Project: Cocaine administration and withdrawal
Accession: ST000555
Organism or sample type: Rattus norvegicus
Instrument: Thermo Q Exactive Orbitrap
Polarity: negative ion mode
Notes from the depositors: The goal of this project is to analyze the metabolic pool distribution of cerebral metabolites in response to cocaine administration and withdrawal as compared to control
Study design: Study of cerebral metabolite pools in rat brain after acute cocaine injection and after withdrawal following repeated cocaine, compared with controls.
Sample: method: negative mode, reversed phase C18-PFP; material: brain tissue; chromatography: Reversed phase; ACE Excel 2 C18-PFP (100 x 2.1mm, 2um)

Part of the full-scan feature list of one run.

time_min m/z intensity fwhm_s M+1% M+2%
4.47 338.3 7.0e3 3 - -
4.48 354.2 6.6e3 3 - -
4.48 228.7 7.8e3 6 - -
4.49 356.9 9.8e3 4 28 -
4.50 954.9 1.1e4 2 54 -
4.50 447.3 6.3e3 3 - -
4.50 795.6 6.1e3 3 - -
4.52 493.3 3.2e4 2 28 13
4.52 235.2 2.7e4 2 - -
4.52 515.3 1.7e4 2 36 -
4.52 882.9 1.5e4 5 13 -
4.52 528.3 1.2e4 2 40 -
4.52 263.7 1.0e4 3 - -
4.52 550.3 6.1e3 4 - -
4.52 424.3 1.3e4 2 - -
4.53 166.2 2.7e4 2 - -
4.53 355.2 2.6e4 2 30 -
4.53 461.2 8.8e3 2 21 -
4.53 438.5 8.4e3 3 - -
4.54 444.3 2.5e4 2 40 -
4.54 268.0 9.2e3 2 - -
4.54 367.3 8.4e3 3 - -
4.55 425.0 1.4e4 2 40 20
4.55 439.2 6.7e3 5 - -
4.55 244.2 5.8e3 3 - -
4.56 211.1 1.6e4 2 - -
4.56 952.0 1.5e4 2 - -
4.56 392.3 1.4e4 4 33 -
4.56 436.2 9.7e3 2 - -
4.56 229.1 1.1e4 5 15 -
4.56 761.5 1.1e4 3 - -
4.56 174.3 1.1e4 2 - -
4.56 414.3 8.0e3 4 - -
4.57 283.2 1.2e4 2 - -
4.57 388.2 9.0e3 7 - -
4.57 505.3 8.5e3 2 47 -
4.58 397.3 1.0e4 2 - -
4.58 215.2 8.2e3 2 - -
4.58 988.8 6.1e3 1 - -
4.59 403.2 1.2e4 2 - -
4.59 307.3 1.0e4 2 33 -
4.59 337.3 9.0e3 2 - -
4.59 383.2 6.2e3 3 - -
4.60 476.3 8.1e3 2 39 27
4.60 530.1 6.0e3 6 - -
4.61 262.1 1.8e4 2 19 -
4.61 424.3 1.8e4 4 - -
4.61 446.3 1.2e4 5 40 -
4.61 497.3 8.3e3 2 - -
4.61 580.0 7.3e3 5 - -
4.61 264.2 6.6e3 2 - -
4.62 452.2 3.5e4 5 26 -
4.62 474.3 1.7e4 6 - -
4.62 557.8 1.2e4 5 40 -
4.62 366.2 9.8e3 6 - -
4.62 899.0 9.2e3 4 - -
4.62 278.2 9.0e3 2 - -
4.63 239.2 3.6e4 2 13 -
4.63 291.1 6.9e3 7 - -
4.63 187.1 6.6e3 2 - -
4.63 209.1 5.8e3 2 - -
4.63 621.5 2.9e4 2 36 -
4.63 297.3 7.4e3 2 - -
4.63 643.5 7.3e3 2 - -
4.63 418.4 5.8e3 3 - -
4.63 552.2 5.6e3 4 - -
4.64 463.4 7.5e3 3 - -
4.64 416.3 6.1e3 10 - -
4.65 587.0 2.7e4 2 - -
4.65 609.3 1.9e4 2 57 24
4.65 588.1 1.8e4 2 34 -
4.65 398.9 1.5e4 2 - -
4.65 338.3 1.0e4 5 - -
4.65 631.3 9.2e3 2 - -
4.65 421.1 7.0e3 2 - -
4.65 236.2 6.9e3 2 - -
4.65 504.8 6.4e3 3 - -
4.65 221.2 5.7e3 3 - -
4.65 413.2 5.6e3 3 - -
4.65 737.7 5.6e3 5 - -
4.66 649.3 9.6e3 2 - -
4.66 403.3 7.3e3 2 - -
4.66 470.2 6.6e3 3 - -
4.66 627.9 6.5e3 3 66 -
4.66 417.0 3.0e4 2 26 -
4.66 299.3 2.5e4 2 26 -
4.66 689.3 1.1e4 2 33 -
4.66 645.0 8.6e3 2 45 -
4.67 439.2 1.8e4 3 - -
4.67 667.3 1.5e4 2 63 23
4.67 522.5 9.2e3 4 55 -
4.67 373.1 8.9e3 2 - -
4.67 795.4 8.1e3 3 - -
4.67 405.3 7.7e3 2 - -
4.67 670.1 5.9e3 9 - -
4.68 842.3 7.1e3 5 - -
4.68 414.3 6.7e3 3 - -
4.68 473.3 6.0e3 4 - -
4.69 169.1 5.6e3 5 - -
4.69 877.3 5.6e3 3 - -
4.70 448.2 9.0e3 3 - -
4.70 975.1 8.1e3 4 - -
4.71 167.0 1.3e4 7 - -
4.71 253.2 8.7e3 2 - -
4.71 269.2 5.5e3 4 - -
4.73 339.2 2.0e4 2 - -
4.73 271.2 1.5e4 2 25 -
4.73 315.2 1.1e4 4 - -
4.73 441.1 1.1e4 2 - -
4.73 487.7 1.0e4 1 - -
4.73 399.3 1.0e4 2 - -
4.73 439.2 6.8e3 4 - -
4.73 206.9 6.8e3 6 - -
4.73 188.2 6.1e3 1 - -
4.73 505.2 5.8e3 3 - -
4.73 506.1 5.8e3 4 - -
4.73 163.1 5.6e3 4 - -
4.74 356.8 1.7e4 5 - -
4.74 301.2 9.5e3 3 31 -
4.76 101.0 1.2e4 75 - -
4.76 826.7 6.9e3 2 - -
4.77 320.2 2.7e4 2 24 -
4.77 342.2 9.6e3 2 - -
4.77 272.9 7.4e3 12 - -
4.77 900.6 6.4e3 3 - -
4.78 303.2 2.4e4 2 18 -
4.78 356.3 1.7e4 2 - -
4.78 425.3 1.6e4 2 39 -
4.78 281.3 1.3e4 3 - -
4.78 440.4 7.7e3 14 - -
4.78 484.5 6.2e3 10 - -
4.78 286.9 6.2e3 13 - -
4.78 193.1 6.1e3 2 - -
4.79 309.2 6.2e3 7 - -
4.79 440.7 6.1e3 5 - -
4.80 363.1 1.1e4 2 - -
4.80 319.0 7.6e3 2 - -
4.80 227.2 1.9e4 2 - -
4.80 348.0 1.6e4 2 28 -
4.80 502.2 1.1e4 3 46 -
4.80 350.1 9.6e3 2 - -
4.81 505.9 2.0e4 2 38 24
4.81 963.0 7.3e3 3 - -
4.81 465.4 6.2e3 5 - -
4.82 428.3 2.2e4 2 33 -
4.82 477.2 1.3e4 2 48 -
4.82 315.2 1.3e4 2 - -
4.82 527.4 1.1e4 2 49 -
4.82 209.1 9.3e3 2 - -
4.82 395.3 8.3e3 2 - -
4.82 318.3 7.2e3 2 - -
4.82 550.2 5.5e3 2 52 -
4.83 405.5 2.3e4 3 - -
4.83 317.2 1.6e4 2 - -
4.83 534.1 1.3e4 3 36 -
4.83 511.9 1.3e4 3 39 -
4.83 369.2 1.1e4 2 - -
4.83 379.3 2.3e4 1 - -
4.83 327.2 1.6e4 2 24 -
4.83 943.9 6.0e3 3 - -
4.84 345.5 3.2e4 2 18 -
4.84 344.5 2.5e4 2 - -
4.84 343.5 2.2e4 2 - -
4.84 342.5 1.4e4 2 - -
4.84 341.4 7.4e3 2 - -
4.84 859.8 7.0e3 5 - -
4.84 172.2 5.6e3 3 - -
4.85 452.3 6.3e3 4 - -
4.85 370.4 5.6e3 12 - -
4.86 857.2 3.2e4 2 - -
4.86 563.3 1.9e4 2 35 -
4.86 997.1 6.0e3 4 - -
4.86 156.2 3.6e4 2 - -
4.86 335.2 3.5e4 3 23 -
4.86 213.2 2.6e4 3 21 -
4.86 693.5 2.0e4 1 - -
4.86 337.3 1.5e4 2 - -
4.86 270.3 1.4e4 2 - -
4.86 419.0 1.3e4 2 - -
4.86 441.3 9.4e3 3 - -
4.86 239.2 8.6e3 2 - -
4.86 338.3 7.3e3 3 - -
4.86 585.3 6.9e3 2 - -
4.86 877.2 6.0e3 2 - -
4.88 287.3 3.4e4 2 22 -
4.88 455.3 2.5e4 3 29 -
4.88 180.2 1.5e4 3 - -
4.88 383.3 1.2e4 1 - -
4.88 431.3 1.1e4 3 - -
4.88 348.3 1.1e4 2 - -
4.88 821.6 8.6e3 1 - -
4.88 762.6 7.8e3 4 - -
4.88 489.3 7.1e3 2 - -
4.88 467.1 5.7e3 4 - -
4.89 481.1 1.4e4 2 38 -
4.89 502.9 1.2e4 3 - -
4.89 416.3 1.1e4 3 - -
4.89 386.3 7.9e3 3 - -
4.90 229.1 2.0e4 2 19 -
4.90 355.2 1.6e4 6 - -
